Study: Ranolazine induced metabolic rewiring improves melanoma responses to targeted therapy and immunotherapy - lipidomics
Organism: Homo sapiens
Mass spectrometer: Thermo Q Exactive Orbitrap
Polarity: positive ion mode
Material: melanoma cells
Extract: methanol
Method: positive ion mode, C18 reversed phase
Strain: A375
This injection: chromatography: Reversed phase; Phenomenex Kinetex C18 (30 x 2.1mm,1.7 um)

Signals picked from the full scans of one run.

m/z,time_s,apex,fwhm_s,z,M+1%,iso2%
258.1101,12,2.6e6,4,-,-,-
262.9068,12,2.3e6,12,-,-,-
330.0729,12,1.9e6,4,-,-,-
352.0548,12,1.5e6,4,-,-,-
382.8656,12,1.2e6,7,-,-,-
320.9956,12,6.5e5,12,-,-,-
256.8206,13,1.2e7,4,-,-,-
254.8235,13,9.9e6,4,-,-,-
142.9481,13,6.5e6,12,-,-,-
222.8886,13,6.4e6,6,-,-,-
430.6966,13,6.1e6,4,-,-,-
258.8177,13,6.0e6,4,-,-,-
432.6936,13,6.0e6,4,-,-,-
196.8651,13,5.6e6,4,-,-,-
198.8621,13,5.5e6,4,-,-,-
372.7379,13,5.2e6,4,-,-,-
280.8472,13,4.8e6,5,-,-,-
398.7615,13,4.7e6,4,-,-,-
456.7200,13,4.2e6,4,-,-,-
338.8059,13,4.2e6,5,-,-,-
314.7792,13,4.1e6,4,-,-,-
374.7349,13,4.0e6,4,-,-,-
340.8029,13,3.8e6,5,-,-,-
396.7645,13,3.7e6,4,-,-,-
282.8442,13,3.1e6,5,-,-,-
514.6788,13,2.8e6,4,-,-,-
316.7764,13,2.8e6,4,-,-,-
312.7822,13,2.7e6,4,-,-,-
458.7173,13,2.6e6,4,-,-,-
454.7231,13,2.4e6,4,-,-,-
516.6761,13,2.4e6,4,-,-,-
400.7584,13,2.3e6,4,-,-,-
138.9064,13,2.2e6,4,-,-,-
224.8856,13,2.2e6,6,-,-,-
200.8591,13,1.8e6,4,-,-,-
140.9034,13,1.6e6,4,-,-,-
203.0525,13,1.4e6,5,-,-,-
342.7999,13,1.3e6,5,-,-,-
217.1046,13,1.1e6,7,-,-,-
272.7946,13,8.2e5,5,-,-,-
